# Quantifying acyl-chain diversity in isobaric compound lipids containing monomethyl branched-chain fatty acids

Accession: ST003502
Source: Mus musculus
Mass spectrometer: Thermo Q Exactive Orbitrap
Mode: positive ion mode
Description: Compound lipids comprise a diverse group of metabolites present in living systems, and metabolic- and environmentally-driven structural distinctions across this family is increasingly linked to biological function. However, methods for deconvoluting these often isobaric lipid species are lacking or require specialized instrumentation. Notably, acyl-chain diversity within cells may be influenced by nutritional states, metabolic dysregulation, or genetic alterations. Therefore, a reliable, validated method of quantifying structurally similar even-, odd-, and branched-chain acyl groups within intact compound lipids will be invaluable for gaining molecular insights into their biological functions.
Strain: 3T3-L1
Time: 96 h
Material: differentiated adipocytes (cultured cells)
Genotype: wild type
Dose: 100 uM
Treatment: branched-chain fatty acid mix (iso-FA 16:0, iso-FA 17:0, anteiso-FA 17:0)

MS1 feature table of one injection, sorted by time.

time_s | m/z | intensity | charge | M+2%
1119 | 828.5503 | 9.2e5 | 1 | -
1119 | 876.5577 | 6.7e5 | 1 | 18
1119 | 881.5142 | 6.6e5 | 1 | 14
1119 | 688.5252 | 3.1e5 | - | -
1120 | 859.5310 | 1.0e6 | 1 | 16
1120 | 1458.0487 | 4.2e5 | 1 | 37
1121 | 1436.0675 | 1.7e6 | 1 | 42
1121 | 756.4951 | 8.1e5 | 1 | 15
1121 | 808.5085 | 5.1e5 | 1 | -
1121 | 536.5033 | 3.3e5 | 1 | -
1121 | 741.0218 | 3.2e5 | - | -
1122 | 738.5414 | 3.4e5 | 1 | -
1123 | 885.5477 | 1.2e6 | 1 | -
1123 | 902.5736 | 1.1e6 | 1 | 22
1123 | 907.5289 | 5.9e5 | - | -
1124 | 1462.0837 | 1.3e6 | 1 | 39
1125 | 790.5342 | 1.3e6 | 1 | -
1125 | 1512.0976 | 4.3e5 | 1 | 40
1125 | 1484.0659 | 4.1e5 | 1 | 95
1125 | 715.5740 | 3.2e6 | 1 | 11
1125 | 750.5050 | 1.9e6 | 1 | -
1125 | 1488.0985 | 1.1e6 | 1 | 58
1125 | 741.5518 | 7.7e5 | 1 | 15
1125 | 714.5421 | 6.0e5 | 1 | -
1125 | 834.5229 | 6.0e5 | 1 | -
1125 | 809.5725 | 6.0e5 | - | -
1125 | 736.4885 | 4.0e5 | 1 | -
1125 | 908.5330 | 3.4e5 | 1 | -
1126 | 714.5065 | 2.9e6 | 1 | 11
1126 | 687.5579 | 1.3e6 | 1 | -
1126 | 673.5420 | 9.5e5 | 1 | 12
1126 | 586.4373 | 8.9e5 | 1 | 10
1126 | 998.2874 | 8.3e5 | 1 | 87
1126 | 782.5116 | 7.3e5 | 1 | 17
1126 | 1510.0816 | 3.2e5 | 1 | -
1127 | 549.4869 | 7.0e5 | 1 | -
1127 | 737.5556 | 3.7e5 | 1 | -
1130 | 776.5213 | 2.2e6 | 1 | -
1130 | 746.5112 | 6.8e5 | 1 | -
1130 | 798.5043 | 4.1e5 | 1 | -
1131 | 820.5829 | 7.3e5 | 1 | -
1133 | 708.4955 | 1.1e6 | 1 | 11
1133 | 760.4870 | 1.2e6 | 1 | 14
1133 | 782.4707 | 3.3e5 | 1 | -
1134 | 729.5226 | 7.1e5 | - | -
1135 | 786.5041 | 7.1e5 | 1 | 13
1135 | 686.5557 | 5.1e5 | - | -
1135 | 587.5026 | 4.9e5 | 1 | 10
1136 | 816.5500 | 1.2e6 | 1 | -
1136 | 694.4949 | 4.5e5 | 1 | -
1136 | 668.5447 | 3.1e5 | 1 | -
1137 | 698.4723 | 4.1e5 | 1 | -
1137 | 708.5095 | 3.8e5 | 1 | -
1137 | 607.3905 | 3.5e5 | 1 | -
1137 | 313.2730 | 3.4e5 | - | -
1138 | 614.5211 | 8.1e5 | 1 | -
1138 | 685.6229 | 5.4e5 | 1 | -
1138 | 896.5356 | 3.4e5 | 1 | -
1138 | 828.5500 | 3.6e6 | 1 | 17
1138 | 792.5490 | 6.2e5 | 1 | -
1138 | 822.7537 | 4.2e5 | - | -
1138 | 844.5248 | 3.5e5 | 1 | 27
1138 | 895.5288 | 3.1e5 | - | -
1139 | 339.2886 | 1.5e6 | 1 | -
1139 | 771.5122 | 3.0e5 | 1 | -
1140 | 726.5067 | 2.3e6 | 1 | -
1140 | 691.5739 | 1.5e6 | 1 | 10
1140 | 778.5347 | 1.3e6 | 1 | -
1140 | 854.5648 | 7.8e5 | 1 | 13
1140 | 1538.1147 | 7.0e5 | 1 | -
1141 | 724.4878 | 1.3e6 | 1 | -
1141 | 696.4956 | 5.7e5 | 1 | -
1141 | 822.5229 | 3.9e5 | - | -
1142 | 885.5468 | 4.2e5 | 1 | -
1142 | 822.5836 | 4.2e5 | 1 | -
1142 | 601.5180 | 4.0e5 | - | -
1143 | 804.5495 | 2.0e6 | 1 | -
1143 | 625.5180 | 1.3e6 | 1 | 14
1143 | 561.4868 | 5.3e5 | 1 | -
1143 | 786.5393 | 4.5e5 | 1 | -
1143 | 1489.1003 | 4.2e5 | - | -
1143 | 776.5800 | 3.2e5 | 1 | 75
1144 | 728.5188 | 2.9e6 | 1 | -
1144 | 672.4949 | 5.9e5 | 1 | -
1144 | 744.4937 | 3.4e5 | - | -
1145 | 522.5963 | 7.0e5 | 1 | -
1145 | 884.6054 | 4.2e5 | 1 | -
1145 | 1412.0642 | 3.6e5 | 1 | -
1145 | 520.5078 | 3.0e5 | - | -
1145 | 862.6234 | 1.6e6 | 1 | 18
1145 | 1409.0984 | 1.5e6 | 1 | 47
1145 | 1438.0795 | 1.2e6 | 1 | 52
1145 | 741.5271 | 9.0e5 | 1 | 13
1145 | 721.5842 | 6.1e5 | 1 | -
1145 | 1485.1385 | 6.0e5 | 1 | -
1146 | 790.5728 | 3.0e6 | 1 | -
1146 | 1428.1238 | 8.7e5 | 1 | 44
1146 | 1497.1318 | 4.6e5 | - | -
1147 | 704.6409 | 8.5e5 | - | -
1147 | 589.5182 | 6.9e5 | 1 | -
1147 | 1496.1036 | 4.0e5 | - | -
1147 | 1091.8314 | 3.2e5 | - | -
1148 | 1457.1011 | 1.1e6 | 1 | 46
1148 | 716.5645 | 8.9e5 | - | -
1148 | 1526.1154 | 7.2e5 | 1 | -
1148 | 873.5464 | 6.8e5 | 1 | -
1148 | 890.5744 | 6.0e5 | - | -
1148 | 584.5603 | 3.8e5 | - | -
1148 | 1502.1098 | 3.8e5 | - | -
1149 | 613.5177 | 2.6e6 | 1 | 11
1149 | 1461.1367 | 1.7e6 | 1 | 44
1149 | 1486.0728 | 1.2e6 | 1 | 53
1149 | 698.5557 | 8.1e5 | 1 | -
1150 | 245.0784 | 4.9e5 | - | -
1151 | 554.4772 | 7.5e5 | - | -
1151 | 1484.0627 | 3.7e5 | - | -
1152 | 752.5575 | 1.2e6 | 1 | 13
1152 | 570.5461 | 8.8e5 | 1 | -
1152 | 738.6453 | 3.1e6 | 1 | -
1152 | 702.5414 | 1.2e6 | - | -
1152 | 1512.0935 | 7.0e5 | 1 | -
1153 | 1496.0690 | 1.2e6 | 1 | 45
1153 | 1564.1317 | 1.0e6 | 1 | -
1153 | 563.5027 | 6.6e5 | 1 | -
1153 | 678.5420 | 3.8e5 | - | -
1154 | 734.5132 | 2.4e6 | 1 | -
1154 | 792.5870 | 1.4e6 | 1 | -
1154 | 1522.0819 | 9.6e5 | 1 | 65
1154 | 1548.0954 | 5.4e5 | 1 | -
1154 | 767.5753 | 5.0e5 | - | -
1154 | 623.5025 | 4.4e5 | 1 | -
1155 | 1566.1437 | 1.9e6 | 1 | 47
1155 | 1538.1097 | 5.4e5 | - | -
1155 | 1546.0757 | 3.8e5 | - | -
1156 | 714.5061 | 1.3e6 | 1 | -
1156 | 1590.1449 | 7.3e5 | 1 | 59
1156 | 796.5248 | 4.1e5 | - | -
1156 | 1563.1153 | 3.1e5 | - | -
1157 | 804.5502 | 2.5e6 | 1 | -
1157 | 866.6266 | 3.7e5 | - | -
1158 | 830.5659 | 1.8e6 | 1 | -
1158 | 766.5943 | 1.3e6 | 1 | -
1158 | 1072.3062 | 9.8e5 | 1 | 86
1158 | 751.5710 | 8.7e5 | 1 | -
1158 | 786.5028 | 7.4e5 | 1 | -
1158 | 760.5277 | 7.1e5 | 1 | -
1158 | 719.5412 | 5.3e5 | - | -
1158 | 812.5195 | 5.3e5 | 1 | -
1158 | 842.5651 | 4.4e5 | 1 | -
1158 | 661.5265 | 3.1e5 | - | -
1159 | 704.5541 | 1.4e6 | 1 | 10
1160 | 601.5183 | 1.7e6 | 1 | -
1160 | 422.3254 | 3.6e5 | 1 | -
1161 | 413.2654 | 2.7e6 | 1 | -
1161 | 518.4923 | 1.8e6 | 1 | -
1161 | 536.5031 | 1.1e6 | 1 | -
1161 | 754.5730 | 1.0e6 | 1 | -
1161 | 1452.0988 | 8.4e5 | 1 | 45
1161 | 429.2394 | 5.5e5 | 1 | -
1161 | 803.5411 | 3.3e5 | - | -
1161 | 759.6432 | 3.0e5 | - | -
1162 | 744.4934 | 1.4e6 | 1 | -
1162 | 778.5733 | 1.1e6 | 1 | -
1162 | 770.5098 | 7.5e5 | 1 | -
1162 | 1481.0732 | 4.4e5 | - | -
1162 | 728.5595 | 4.3e5 | - | -
1162 | 1441.1044 | 4.3e5 | - | -
1162 | 435.3209 | 3.5e5 | - | -
1163 | 638.6072 | 3.2e6 | 1 | 12
1163 | 1478.1153 | 1.6e6 | 1 | 39
1163 | 780.5879 | 8.8e5 | 1 | -
1163 | 720.4867 | 4.1e5 | - | -
1163 | 861.5461 | 3.2e5 | 1 | -
1163 | 736.5864 | 3.2e5 | 1 | -
1164 | 806.5658 | 1.1e6 | 1 | -
1164 | 538.5187 | 6.8e5 | 1 | -
1164 | 739.5727 | 4.6e5 | - | -
1164 | 724.5623 | 4.2e5 | - | -
1164 | 520.5083 | 1.6e6 | 1 | -
1164 | 1448.0676 | 4.5e5 | - | -
1165 | 1504.1305 | 2.1e6 | 1 | 44
1165 | 264.2679 | 5.5e5 | - | -
1166 | 816.5883 | 2.2e6 | 1 | -
1166 | 549.4870 | 2.1e6 | 1 | -
1166 | 712.4884 | 1.2e6 | 1 | -
1166 | 792.6122 | 9.0e5 | 1 | 21
1166 | 773.5761 | 6.5e5 | - | -
1166 | 818.6257 | 5.6e5 | 1 | -
1166 | 1380.0056 | 4.4e5 | 1 | -
1166 | 791.6267 | 3.9e5 | - | -
1166 | 1474.0833 | 3.2e5 | 1 | -
1167 | 1436.0676 | 1.2e6 | 1 | 43
1167 | 746.6241 | 1.1e6 | - | -
1167 | 1406.0203 | 7.7e5 | 1 | -
1167 | 846.6004 | 5.1e5 | 1 | -
1168 | 575.5028 | 1.6e6 | 1 | -
1168 | 1462.0845 | 1.6e6 | 1 | 49
1168 | 660.4948 | 1.5e6 | 1 | -
1168 | 1486.0831 | 1.5e6 | 1 | 50
1168 | 738.5039 | 1.1e6 | 1 | -
